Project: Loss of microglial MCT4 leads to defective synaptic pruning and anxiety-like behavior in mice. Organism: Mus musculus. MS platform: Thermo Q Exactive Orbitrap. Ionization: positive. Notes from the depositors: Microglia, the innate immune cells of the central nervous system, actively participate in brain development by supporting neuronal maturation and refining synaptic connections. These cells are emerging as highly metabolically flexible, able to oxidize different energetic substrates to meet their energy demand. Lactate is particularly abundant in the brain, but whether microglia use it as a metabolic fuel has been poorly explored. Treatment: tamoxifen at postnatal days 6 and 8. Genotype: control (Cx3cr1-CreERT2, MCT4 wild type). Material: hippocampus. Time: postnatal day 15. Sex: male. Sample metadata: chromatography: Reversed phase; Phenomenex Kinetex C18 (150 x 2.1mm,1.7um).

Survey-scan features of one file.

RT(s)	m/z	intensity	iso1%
70	298.877	1.2e5	-
70	261.917	1.1e5	-
70	163.491	1.0e5	-
70	155.013	9.6e4	-
70	73.532	7.7e4	-
70	190.993	7.7e4	-
70	200.985	6.7e4	-
70	289.927	6.5e4	-
70	112.021	6.1e4	-
70	127.050	5.8e4	-
70	245.945	5.7e4	-
70	277.965	5.5e4	-
70	193.989	5.4e4	-
70	172.019	4.8e4	-
70	231.971	4.6e4	-
70	139.999	4.3e4	-
70	153.033	4.0e4	-
70	199.015	3.9e4	-
70	208.971	3.8e4	-
71	138.496	3.8e5	-
71	123.041	3.3e5	15
71	157.989	2.7e5	-
71	110.016	2.6e5	-
71	171.035	2.5e5	-
71	367.150	2.4e5	20
71	151.036	2.1e5	-
71	123.049	1.9e5	-
71	103.032	1.7e5	-
71	130.534	1.4e5	-
71	255.944	1.2e5	-
71	164.930	1.1e5	-
71	83.517	1.0e5	-
71	154.486	9.5e4	-
71	94.546	9.0e4	-
71	226.951	8.5e4	-
71	217.105	7.8e4	-
71	99.514	6.4e4	-
71	154.967	6.3e4	-
71	82.019	5.5e4	-
71	181.015	5.5e4	-
71	164.067	5.4e4	-
71	210.933	5.3e4	-
71	195.138	5.0e4	-
71	150.996	4.9e4	-
71	124.544	4.6e4	-
71	169.006	4.5e4	-
71	194.022	4.2e4	-
71	122.097	4.1e4	-
71	275.935	4.0e4	-
71	140.991	4.0e4	-
71	116.524	3.7e4	-
71	156.984	3.1e4	-
71	94.045	7.4e5	-
71	68.993	4.0e5	-
71	82.537	3.9e5	-
71	110.017	2.1e5	-
71	210.128	1.5e5	-
71	110.025	1.5e5	-
71	112.520	5.1e4	-
71	100.024	4.9e4	-
71	225.996	3.9e4	-
71	165.983	3.9e4	-
71	608.089	3.9e4	-
71	181.084	3.8e4	-
71	181.123	3.4e4	-
71	90.009	3.2e5	-
71	127.967	7.1e4	-
71	105.520	5.0e4	-
71	132.531	4.8e4	-
71	124.087	4.7e4	-
72	104.532	6.5e4	-
72	199.133	3.6e4	-
72	110.024	2.4e5	-
72	113.017	1.1e5	-
72	174.999	8.3e4	-
72	135.992	5.4e4	-
72	130.492	4.9e4	-
72	110.028	4.5e4	-
72	137.096	3.7e4	-
72	252.944	8.0e4	-
72	366.865	4.9e4	-
72	282.905	4.1e4	-
73	213.983	9.7e4	-
73	417.847	4.6e4	-
73	119.025	4.6e4	-
73	190.979	3.2e4	-
73	199.988	7.0e5	-
73	171.993	5.2e5	-
73	148.019	4.8e5	-
73	271.916	4.4e5	-
73	72.937	2.7e5	-
73	126.972	2.5e5	-
73	209.946	2.2e5	-
73	195.994	2.0e5	-
73	236.907	1.7e5	-
73	220.935	1.7e5	-
73	96.961	1.6e5	-
73	132.975	1.5e5	-
73	247.943	1.4e5	-
73	193.974	1.3e5	-
73	162.998	1.3e5	-
73	152.947	9.6e4	-
73	119.037	8.3e4	-
73	276.897	8.2e4	-
73	339.904	8.0e4	-
73	133.975	7.9e4	-
73	134.973	7.7e4	-
73	323.888	7.4e4	-
73	118.065	5.8e4	-
73	285.893	5.6e4	-
73	120.966	5.4e4	-
73	331.915	5.3e4	-
73	128.071	5.2e4	-
73	197.993	4.9e4	-
73	155.001	4.7e4	-
73	136.076	3.9e4	-
73	237.955	3.7e4	-
73	168.010	3.5e4	-
73	261.037	3.4e4	-
73	165.994	3.2e4	-
73	326.920	3.1e4	-
73	143.107	2.9e4	-
74	116.002	5.9e5	-
74	90.977	3.0e5	-
74	111.541	2.7e5	-
74	186.981	1.5e5	-
74	227.983	1.1e5	-
74	126.537	4.4e4	-
74	299.914	3.9e4	-
74	194.022	3.8e4	-
74	189.477	3.7e4	-
74	328.915	2.5e5	-
74	207.985	2.0e5	-
74	198.001	1.5e5	-
74	185.024	1.4e5	-
74	84.057	1.2e5	-
74	131.534	1.1e5	-
74	188.458	9.5e4	-
74	288.921	7.9e4	-
74	355.876	6.7e4	-
74	112.520	6.2e4	-
74	184.990	5.0e4	-
74	189.980	4.1e4	-
74	157.029	3.9e4	-
74	169.998	2.8e4	-
74	124.041	2.8e4	-
74	154.985	1.7e5	-
74	183.986	1.2e5	-
74	87.092	7.3e4	-
74	131.082	4.2e4	-
74	141.994	3.4e4	-
75	118.032	4.2e4	-
75	77.001	3.4e4	-
75	249.970	2.9e4	-
75	113.036	7.3e4	-
75	138.986	4.8e4	-
75	314.850	3.5e4	-
75	213.979	3.1e4	-
76	68.993	3.6e5	-
76	110.017	1.9e5	-
76	238.928	8.8e4	-
76	156.966	8.6e4	-
76	184.961	4.0e4	-
76	84.081	8.5e4	-
76	185.154	2.9e4	-
77	143.959	3.3e4	-
77	75.055	2.2e5	-
77	133.975	7.5e4	-
77	243.017	3.8e4	-
77	152.057	3.4e4	-
77	236.939	1.5e5	-
77	208.191	8.2e4	-
77	115.029	7.3e4	-
77	132.048	5.9e4	-
77	230.890	5.7e4	-
77	339.860	5.1e4	-
77	112.519	4.7e4	-
77	247.965	3.8e4	-
77	212.000	3.3e4	-
77	94.521	3.2e4	-
77	131.011	3.2e4	-
77	261.037	3.0e4	-
78	170.958	3.4e4	-
78	112.510	3.1e4	-
78	305.900	7.4e4	-
78	70.514	7.2e4	-
78	230.009	4.2e4	-
78	133.975	7.8e4	-
78	173.079	3.8e4	-
78	382.837	3.3e4	-
78	153.033	3.3e4	-
78	147.077	3.0e4	-
78	119.957	3.0e4	-
78	143.963	2.7e4	-
79	88.525	5.1e4	-
79	69.070	3.1e4	-
79	168.964	3.4e4	-
79	138.055	2.9e4	-
79	199.170	2.7e4	-
79	169.008	2.5e4	-
